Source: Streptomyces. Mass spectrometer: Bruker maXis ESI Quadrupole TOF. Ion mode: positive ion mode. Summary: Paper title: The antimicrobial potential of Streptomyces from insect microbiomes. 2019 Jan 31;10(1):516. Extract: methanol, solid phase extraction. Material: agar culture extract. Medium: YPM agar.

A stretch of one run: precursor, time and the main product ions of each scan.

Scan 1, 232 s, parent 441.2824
151.099 = 23
152.084 = 100
153.087 = 15
167.095 = 12
169.111 = 8
170.093 = 15
185.107 = 8
269.160 = 5
423.271 = 7
441.281 = 33

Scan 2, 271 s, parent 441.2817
151.101 = 16
152.084 = 100
153.085 = 5
156.104 = 5
169.108 = 6
170.093 = 9
441.280 = 22

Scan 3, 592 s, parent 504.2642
468.242 = 3
486.251 = 11
487.253 = 4
504.262 = 100

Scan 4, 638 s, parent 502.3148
397.273 = 13
398.274 = 7
435.247 = 6
453.257 = 100
454.262 = 21
454.359 = 6
455.269 = 5
466.292 = 6
484.300 = 16
485.305 = 7
502.313 = 59

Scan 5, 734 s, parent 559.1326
207.034 = 5
208.033 = 2
209.031 = 2
210.029 = 1
223.064 = 6
224.065 = 3
225.061 = 2
227.039 = 1
265.022 = 1
267.000 = 7
267.999 = 5
268.997 = 4
269.999 = 1
281.051 = 8
282.052 = 3
283.049 = 5
284.051 = 1
285.010 = 2
286.012 = 1
299.064 = 1
300.060 = 1
301.065 = 1
342.018 = 1
355.070 = 5
356.071 = 6
357.068 = 7
358.067 = 3
559.130 = 100

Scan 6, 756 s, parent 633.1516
147.068 = 1
149.048 = 1
207.033 = 5
208.033 = 1
209.030 = 1
223.064 = 5
224.065 = 2
225.062 = 1
266.999 = 7
268.000 = 5
268.997 = 3
269.998 = 1
281.051 = 6
282.052 = 3
283.049 = 3
284.050 = 1
285.010 = 1
299.060 = 1
341.017 = 4
342.017 = 3
343.015 = 3
344.015 = 1
355.070 = 12
356.070 = 8
357.068 = 8
358.068 = 3
372.100 = 1
633.149 = 100

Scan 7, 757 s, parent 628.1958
147.067 = 5
149.047 = 3
207.033 = 25
208.034 = 4
209.031 = 3
223.065 = 34
224.066 = 7
225.043 = 5
225.062 = 3
266.999 = 52
267.999 = 11
268.997 = 6
281.051 = 44
282.052 = 10
283.048 = 8
285.010 = 8
299.062 = 5
341.017 = 31
342.018 = 10
343.014 = 6
355.069 = 100
356.070 = 30
357.067 = 22
358.068 = 5
359.029 = 5
371.100 = 5
429.088 = 4

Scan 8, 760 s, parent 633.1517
158.965 = 4
207.033 = 5
208.035 = 3
209.031 = 2
223.065 = 5
224.065 = 3
226.953 = 4
267.000 = 11
268.000 = 7
268.997 = 3
281.051 = 13
282.051 = 5
283.051 = 4
341.018 = 8
342.016 = 2
343.014 = 4
355.070 = 20
356.069 = 21
357.068 = 11
371.101 = 3
633.149 = 100

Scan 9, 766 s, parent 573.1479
147.067 = 2
190.943 = 2
207.034 = 6
208.034 = 3
209.033 = 2
223.064 = 5
224.064 = 3
237.080 = 14
238.080 = 9
239.078 = 7
240.077 = 2
267.000 = 5
268.001 = 6
268.998 = 2
281.051 = 17
282.051 = 9
283.050 = 9
299.062 = 3
326.968 = 3
328.961 = 3
341.017 = 2
342.017 = 2
343.017 = 3
355.069 = 5
356.071 = 6
357.069 = 8
358.066 = 2
573.146 = 100

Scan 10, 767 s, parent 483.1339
207.033 = 27
208.034 = 12
209.032 = 11
221.085 = 16
222.087 = 13
223.065 = 21
224.066 = 13
225.043 = 16
225.063 = 8
227.040 = 4
265.018 = 6
266.021 = 4
266.999 = 21
267.999 = 24
268.996 = 17
281.051 = 49
282.051 = 38
283.050 = 25
284.051 = 15
285.009 = 4
300.061 = 8
301.058 = 7
355.072 = 5
356.070 = 13
357.068 = 19
358.069 = 8
483.132 = 100

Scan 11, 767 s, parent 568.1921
147.068 = 11
163.063 = 5
207.033 = 29
207.070 = 5
208.033 = 5
221.085 = 6
223.064 = 27
225.043 = 8
237.080 = 96
238.081 = 14
239.078 = 13
265.020 = 6
266.999 = 57
268.000 = 8
268.996 = 6
281.051 = 100
282.051 = 26
283.049 = 14
285.009 = 9
299.061 = 13
326.965 = 10
327.965 = 6
341.017 = 15
342.017 = 9
355.069 = 73
356.070 = 19
357.066 = 10
415.035 = 9

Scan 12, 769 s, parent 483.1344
207.033 = 30
208.034 = 19
209.031 = 15
221.085 = 17
222.085 = 11
223.064 = 25
223.082 = 19
224.068 = 12
225.060 = 14
266.020 = 6
266.999 = 31
267.999 = 19
268.997 = 30
269.998 = 7
281.051 = 54
282.051 = 50
283.048 = 28
284.048 = 6
285.044 = 6
300.062 = 5
301.060 = 7
355.068 = 11
356.070 = 19
357.070 = 9
358.069 = 8
483.132 = 100

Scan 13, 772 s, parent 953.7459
158.968 = 4
200.954 = 6
226.951 = 5
297.296 = 4
311.313 = 3
411.185 = 5
953.744 = 100

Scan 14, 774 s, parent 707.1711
147.068 = 1
207.034 = 5
208.034 = 1
223.064 = 6
224.065 = 2
225.062 = 1
266.999 = 8
268.000 = 3
268.998 = 3
281.051 = 8
282.052 = 5
283.049 = 2
299.062 = 1
341.018 = 10
342.018 = 5
343.016 = 6
344.017 = 1
355.069 = 14
356.070 = 10
357.067 = 7
358.068 = 2
359.065 = 1
371.099 = 1
372.101 = 1
429.088 = 2
430.090 = 2
431.085 = 1
707.168 = 100

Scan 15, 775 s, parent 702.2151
147.068 = 7
149.047 = 7
207.033 = 20
223.064 = 31
224.064 = 5
266.999 = 41
267.999 = 9
268.996 = 4
281.051 = 47
282.052 = 11
283.049 = 7
285.008 = 7
297.082 = 5
299.061 = 8
341.017 = 65
342.017 = 15
343.014 = 10
355.069 = 100
356.069 = 30
357.068 = 13
358.068 = 4
359.027 = 8
371.100 = 10
429.087 = 12
430.088 = 5
431.086 = 3

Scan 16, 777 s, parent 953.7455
200.953 = 4
297.295 = 4
311.315 = 3
315.308 = 4
953.745 = 100

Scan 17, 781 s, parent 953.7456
200.952 = 4
226.952 = 5
297.297 = 2
311.311 = 2
445.334 = 2
698.617 = 2
953.744 = 100

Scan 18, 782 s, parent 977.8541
158.967 = 3
200.953 = 4
226.951 = 10
938.863 = 2
939.865 = 3
977.852 = 100

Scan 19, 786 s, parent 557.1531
192.999 = 2
200.952 = 2
207.034 = 13
208.033 = 6
209.031 = 4
216.941 = 7
221.084 = 5
223.065 = 12
224.066 = 5
225.044 = 3
225.063 = 4
265.018 = 2
266.999 = 13
268.001 = 6
268.997 = 8
281.051 = 14
282.052 = 13
283.049 = 10
284.050 = 2
285.010 = 2
341.018 = 3
342.018 = 2
343.014 = 3
355.069 = 9
356.070 = 9
357.068 = 9
358.069 = 2
557.151 = 100

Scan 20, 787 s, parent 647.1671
174.954 = 1
200.952 = 2
207.033 = 3
207.069 = 2
221.084 = 3
223.064 = 3
224.064 = 2
237.079 = 14
238.081 = 9
239.078 = 4
266.999 = 13
268.000 = 5
268.997 = 5
281.050 = 10
282.051 = 5
283.049 = 4
285.012 = 2
310.929 = 2
341.018 = 4
342.018 = 4
343.016 = 4
355.069 = 20
356.069 = 10
357.068 = 10
358.067 = 3
359.064 = 2
371.100 = 1
647.164 = 100

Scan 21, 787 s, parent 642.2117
147.067 = 5
163.061 = 4
207.033 = 14
207.070 = 5
221.086 = 6
223.064 = 17
237.080 = 69
238.081 = 12
239.079 = 9
266.999 = 45
268.000 = 13
268.996 = 7
281.051 = 42
282.052 = 14
283.049 = 7
285.010 = 6
299.061 = 6
341.017 = 32
342.017 = 10
343.015 = 5
355.069 = 100
356.070 = 24
357.067 = 16
359.029 = 4
371.101 = 4
400.982 = 3
415.036 = 3
429.088 = 7

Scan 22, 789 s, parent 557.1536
148.956 = 5
207.033 = 10
208.033 = 4
209.030 = 4
216.942 = 10
221.084 = 6
222.088 = 3
223.064 = 9
224.065 = 4
225.042 = 4
225.061 = 4
226.951 = 2
267.000 = 12
268.000 = 9
268.997 = 5
281.051 = 12
282.052 = 10
283.049 = 7
300.059 = 2
341.018 = 4
342.016 = 6
343.016 = 5
355.069 = 9
356.069 = 11
357.067 = 5
358.067 = 2
359.067 = 2
557.151 = 100

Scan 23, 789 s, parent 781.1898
147.068 = 2
207.033 = 4
221.085 = 2
223.064 = 7
224.064 = 2
266.999 = 9
267.999 = 4
268.997 = 2
281.051 = 13
282.052 = 4
283.048 = 3
297.082 = 1
299.062 = 2
341.017 = 13
342.018 = 7
343.015 = 6
355.069 = 22
356.069 = 12
357.068 = 8
358.067 = 3
359.029 = 2
371.100 = 2
373.100 = 2
416.036 = 1
429.087 = 3
430.088 = 2
431.086 = 2
781.186 = 100

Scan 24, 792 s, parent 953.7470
179.004 = 1
193.055 = 1
200.954 = 3
226.953 = 4
263.095 = 2
297.298 = 4
311.314 = 2
312.317 = 1
381.390 = 2
445.332 = 2
529.430 = 2
530.427 = 2
531.430 = 1
547.438 = 2
614.857 = 1
951.720 = 1
953.744 = 100

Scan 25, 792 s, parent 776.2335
147.068 = 7
200.953 = 6
207.032 = 18
208.033 = 5
221.083 = 6
223.064 = 35
266.999 = 29
268.000 = 7
281.051 = 51
282.053 = 14
283.049 = 8
285.008 = 5
297.081 = 8
299.062 = 12
341.017 = 52
342.017 = 16
343.016 = 10
355.069 = 100
356.071 = 30
357.066 = 24
359.029 = 10
371.101 = 16
372.102 = 5
415.038 = 7
417.033 = 4
429.087 = 12
430.087 = 9
431.087 = 5

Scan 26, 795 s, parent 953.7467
193.017 = 1
200.955 = 3
226.951 = 4
277.145 = 2
278.147 = 1
297.297 = 3
311.310 = 2
315.307 = 1
529.425 = 2
546.867 = 1
950.821 = 1
953.743 = 100

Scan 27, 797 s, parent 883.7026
158.966 = 5
174.954 = 8
200.953 = 12
226.953 = 10
336.928 = 6
546.867 = 7
881.703 = 59
883.700 = 100

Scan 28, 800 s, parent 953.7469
158.965 = 2
193.052 = 2
200.954 = 4
226.951 = 3
277.145 = 2
278.145 = 1
297.296 = 3
298.298 = 2
311.313 = 3
316.310 = 1
381.393 = 1
445.335 = 2
529.423 = 2
530.430 = 2
531.432 = 1
953.743 = 100

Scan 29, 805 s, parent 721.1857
147.068 = 2
174.954 = 2
207.033 = 3
207.070 = 2
221.085 = 2
223.064 = 4
237.080 = 18
238.080 = 6
239.078 = 2
266.999 = 9
267.999 = 5
268.997 = 3
281.051 = 10
282.052 = 4
283.049 = 4
310.928 = 2
341.017 = 17
342.018 = 10
343.015 = 8
344.015 = 2
355.069 = 19
356.070 = 14
357.067 = 11
371.101 = 2
429.090 = 3
430.089 = 2
431.084 = 3
721.183 = 100

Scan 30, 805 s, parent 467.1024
147.068 = 7
148.069 = 3
174.957 = 3
190.942 = 6
200.951 = 3
207.032 = 7
208.032 = 5
300.916 = 3
324.985 = 2
325.984 = 3
326.984 = 4
329.243 = 3
341.018 = 10
342.018 = 21
343.014 = 11
344.016 = 4
360.024 = 3
467.101 = 100

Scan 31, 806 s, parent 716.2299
147.067 = 8
207.033 = 16
221.085 = 8
223.063 = 13
237.080 = 69
238.080 = 14
239.077 = 9
266.999 = 39
268.000 = 7
281.051 = 41
282.052 = 8
283.048 = 5
297.080 = 5
299.061 = 5
310.928 = 8
341.017 = 78
342.019 = 20
343.015 = 17
355.069 = 100
356.070 = 30
357.067 = 20
358.068 = 6
359.027 = 9
371.100 = 10
415.035 = 6
429.088 = 17
430.088 = 7
431.086 = 5

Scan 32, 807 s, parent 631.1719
147.068 = 3
207.033 = 8
208.034 = 2
209.030 = 3
223.065 = 8
224.066 = 3
225.042 = 1
225.062 = 3
266.999 = 11
268.000 = 4
268.997 = 5
281.051 = 13
282.052 = 5
283.050 = 5
284.049 = 1
285.009 = 2
299.061 = 2
341.018 = 6
342.019 = 5
343.016 = 3
345.013 = 1
355.069 = 13
356.070 = 11
357.067 = 11
358.068 = 2
359.065 = 1
371.101 = 1
631.169 = 100

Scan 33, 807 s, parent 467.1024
190.942 = 6
225.042 = 4
300.917 = 6
326.917 = 6
326.982 = 5
341.017 = 10
342.017 = 18
343.013 = 13
467.100 = 100

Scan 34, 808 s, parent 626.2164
147.067 = 9
174.954 = 3
207.033 = 36
208.034 = 5
216.942 = 8
223.064 = 43
224.066 = 7
225.043 = 6
225.062 = 5
267.000 = 69
268.000 = 13
268.997 = 7
281.051 = 74
282.052 = 16
283.049 = 7
285.010 = 6
299.062 = 8
300.061 = 4
341.018 = 49
342.018 = 9
343.014 = 5
355.070 = 100
356.070 = 31
357.067 = 21
358.069 = 5
359.029 = 5
371.102 = 5
429.088 = 7

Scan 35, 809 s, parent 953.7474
158.966 = 1
179.005 = 1
180.998 = 1
193.055 = 1
200.953 = 2
226.953 = 2
263.093 = 1
277.148 = 2
297.298 = 2
311.314 = 3
315.305 = 1
445.330 = 1
446.337 = 1
529.425 = 2
546.860 = 1
949.821 = 1
953.744 = 100

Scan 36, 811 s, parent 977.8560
158.966 = 2
200.952 = 4
226.954 = 4
937.866 = 2
938.866 = 3
939.860 = 2
977.851 = 100

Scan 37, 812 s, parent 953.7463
158.966 = 1
179.002 = 1
193.054 = 1
200.952 = 2
226.953 = 2
277.145 = 1
297.296 = 2
311.313 = 1
315.303 = 1
329.322 = 1
431.285 = 1
445.335 = 1
446.337 = 1
529.428 = 2
530.429 = 1
546.859 = 1
698.621 = 1
949.815 = 1
951.821 = 1
951.870 = 1
953.744 = 100

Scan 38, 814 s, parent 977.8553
179.003 = 2
200.953 = 3
226.952 = 5
937.865 = 3
938.862 = 3
939.861 = 2
977.853 = 100

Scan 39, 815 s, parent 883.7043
158.966 = 5
200.955 = 9
226.953 = 5
881.705 = 70
883.702 = 100

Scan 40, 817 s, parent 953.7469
158.967 = 2
179.003 = 1
200.953 = 2
226.953 = 1
277.148 = 2
297.296 = 3
311.312 = 2
312.316 = 1
315.308 = 2
445.333 = 1
529.426 = 3
530.429 = 3
949.810 = 2
950.833 = 1
953.743 = 100

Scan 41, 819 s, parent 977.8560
179.003 = 1
200.953 = 3
226.953 = 2
572.869 = 2
937.863 = 3
938.865 = 4
939.867 = 4
977.852 = 100

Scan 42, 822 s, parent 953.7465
179.003 = 1
193.017 = 1
193.055 = 1
200.953 = 1
226.952 = 3
267.038 = 1
268.033 = 1
297.296 = 3
298.298 = 2
311.312 = 2
315.308 = 1
316.310 = 1
329.322 = 1
432.287 = 1
529.430 = 1
531.428 = 1
542.118 = 2
547.439 = 1
548.439 = 1
697.616 = 1
949.815 = 1
951.838 = 1
953.743 = 100

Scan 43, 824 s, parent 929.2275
147.068 = 7
207.033 = 8
221.084 = 4
223.065 = 11
224.066 = 4
266.999 = 13
268.000 = 5
268.995 = 5
281.051 = 21
282.053 = 9
283.048 = 7
297.082 = 3
341.017 = 27
342.018 = 13
343.016 = 8
355.070 = 61
356.070 = 26
357.067 = 17
358.069 = 3
359.029 = 4
361.025 = 3
371.101 = 12
372.102 = 5
373.099 = 4
429.088 = 14
430.088 = 7
431.086 = 6
929.224 = 100

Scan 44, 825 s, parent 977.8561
158.966 = 2
200.954 = 3
226.951 = 3
572.870 = 2
937.862 = 3
938.863 = 3
939.868 = 2
940.862 = 1
973.238 = 3
974.235 = 4
975.230 = 6
976.234 = 3
977.852 = 100

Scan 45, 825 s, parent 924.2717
147.068 = 3
200.953 = 3
207.033 = 11
221.085 = 7
223.065 = 10
266.999 = 21
267.999 = 4
268.995 = 3
281.051 = 25
282.051 = 10
283.049 = 6
285.009 = 3
297.083 = 4
341.018 = 45
342.019 = 10
343.014 = 8
355.069 = 100
356.070 = 29
357.067 = 17
358.068 = 4
359.028 = 6
371.101 = 14
372.101 = 6
429.088 = 32
430.088 = 10
431.086 = 4
922.007 = 4

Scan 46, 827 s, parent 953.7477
158.967 = 1
179.003 = 2
193.052 = 2
200.953 = 2
226.954 = 2
277.146 = 2
297.298 = 2
298.298 = 2
431.281 = 1
432.284 = 1
433.277 = 1
445.334 = 2
529.428 = 1
530.430 = 1
949.815 = 1
953.744 = 100

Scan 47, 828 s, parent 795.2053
147.068 = 6
207.034 = 3
221.085 = 4
223.064 = 5
237.080 = 29
238.080 = 8
239.077 = 4
266.998 = 11
268.000 = 5
268.997 = 5
281.052 = 24
282.052 = 11
283.049 = 6
299.061 = 5
341.017 = 25
342.018 = 12
343.016 = 10
355.069 = 38
356.070 = 20
357.068 = 16
371.102 = 6
372.102 = 5
415.038 = 3
416.035 = 4
429.087 = 9
430.087 = 5
431.087 = 4
795.201 = 100

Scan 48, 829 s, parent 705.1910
147.068 = 3
207.033 = 6
208.033 = 1
209.031 = 2
223.064 = 5
224.065 = 3
225.062 = 2
266.999 = 14
267.999 = 5
268.997 = 4
281.051 = 19
282.052 = 7
283.048 = 7
285.010 = 2
299.062 = 2
300.063 = 1
341.017 = 11
342.018 = 7
343.016 = 7
355.070 = 25
356.070 = 17
357.067 = 14
358.067 = 3
371.100 = 2
429.089 = 2
430.089 = 1
431.087 = 2
705.188 = 100

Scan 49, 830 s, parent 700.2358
147.068 = 5
207.034 = 12
221.085 = 4
223.064 = 20
224.065 = 4
267.000 = 38
267.999 = 9
268.996 = 6
281.051 = 54
282.052 = 13
283.049 = 5
285.009 = 6
297.082 = 5
299.062 = 6
341.018 = 44
342.018 = 14
343.015 = 11
355.070 = 100
356.070 = 27
357.068 = 17
358.067 = 3
359.028 = 5
371.102 = 10
429.088 = 10
430.086 = 4

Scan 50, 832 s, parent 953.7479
158.966 = 2
179.001 = 1
180.001 = 1
200.953 = 2
226.952 = 2
297.298 = 2
311.313 = 1
315.310 = 1
329.324 = 1
445.335 = 2
529.425 = 2
950.829 = 1
953.745 = 100

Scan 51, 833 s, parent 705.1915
147.069 = 4
200.953 = 3
207.034 = 4
208.034 = 3
221.086 = 4
223.064 = 7
223.089 = 3
224.064 = 3
226.952 = 2
267.000 = 15
268.000 = 9
268.997 = 3
281.051 = 14
282.053 = 6
283.049 = 7
285.011 = 3
300.916 = 4
341.016 = 12
342.020 = 13
343.015 = 5
355.069 = 28
356.069 = 19
357.068 = 15
358.068 = 5
359.069 = 4
372.102 = 3
436.888 = 2
705.190 = 100
